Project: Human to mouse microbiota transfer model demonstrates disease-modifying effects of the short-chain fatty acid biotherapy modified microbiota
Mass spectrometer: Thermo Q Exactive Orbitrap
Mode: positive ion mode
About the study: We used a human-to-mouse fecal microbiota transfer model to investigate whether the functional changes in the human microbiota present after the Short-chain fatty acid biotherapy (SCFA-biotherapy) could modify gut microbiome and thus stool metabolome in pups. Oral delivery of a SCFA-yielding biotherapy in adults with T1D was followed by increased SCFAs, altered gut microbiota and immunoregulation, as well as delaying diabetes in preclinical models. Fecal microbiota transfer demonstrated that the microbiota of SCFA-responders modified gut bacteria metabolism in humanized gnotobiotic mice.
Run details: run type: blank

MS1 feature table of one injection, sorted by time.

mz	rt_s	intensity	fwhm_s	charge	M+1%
327.0085	224	1.8e5	22	-	-
117.0548	224	1.8e5	14	-	-
195.0658	224	1.4e5	10	-	-
193.1342	224	1.3e5	18	-	-
303.2325	224	1.3e5	7	-	-
183.1497	224	1.2e5	13	-	-
158.0969	224	1.2e5	11	-	-
256.2637	225	1.9e5	21	-	-
180.1151	225	1.8e5	20	-	-
166.0502	225	1.8e5	18	-	-
342.2657	225	1.4e5	6	-	-
167.1434	225	1.3e5	16	-	-
95.0604	225	1.1e5	16	-	-
246.1707	225	9.1e4	6	-	-
247.1543	226	1.5e5	12	-	-
285.1822	226	1.2e5	6	-	-
322.2382	227	2.3e5	23	-	-
255.1592	227	2.1e5	12	-	-
201.1967	227	2.6e5	54	-	-
142.1172	227	1.8e5	17	-	-
376.3063	227	1.4e5	4	-	-
272.1859	228	2.9e5	16	-	-
291.2170	228	2.1e5	32	-	-
300.2176	228	1.9e5	13	-	-
111.0554	228	1.7e5	13	-	-
204.1239	228	1.1e5	20	-	-
139.0949	228	1.1e5	11	-	-
228.1692	228	1.1e5	21	-	-
235.1698	229	2.1e5	32	-	-
813.6853	229	1.9e5	11	-	-
456.3525	229	1.7e5	10	-	-
289.2282	229	1.6e5	8	-	-
171.1384	229	1.5e5	15	-	-
139.0504	229	1.2e5	6	-	-
107.9669	229	1.1e5	6	-	-
350.2697	230	2.5e5	10	-	-
157.1227	230	2.3e5	34	-	-
336.3105	230	2.0e5	32	-	-
159.1509	230	1.3e5	15	-	-
172.0972	230	1.2e5	9	-	-
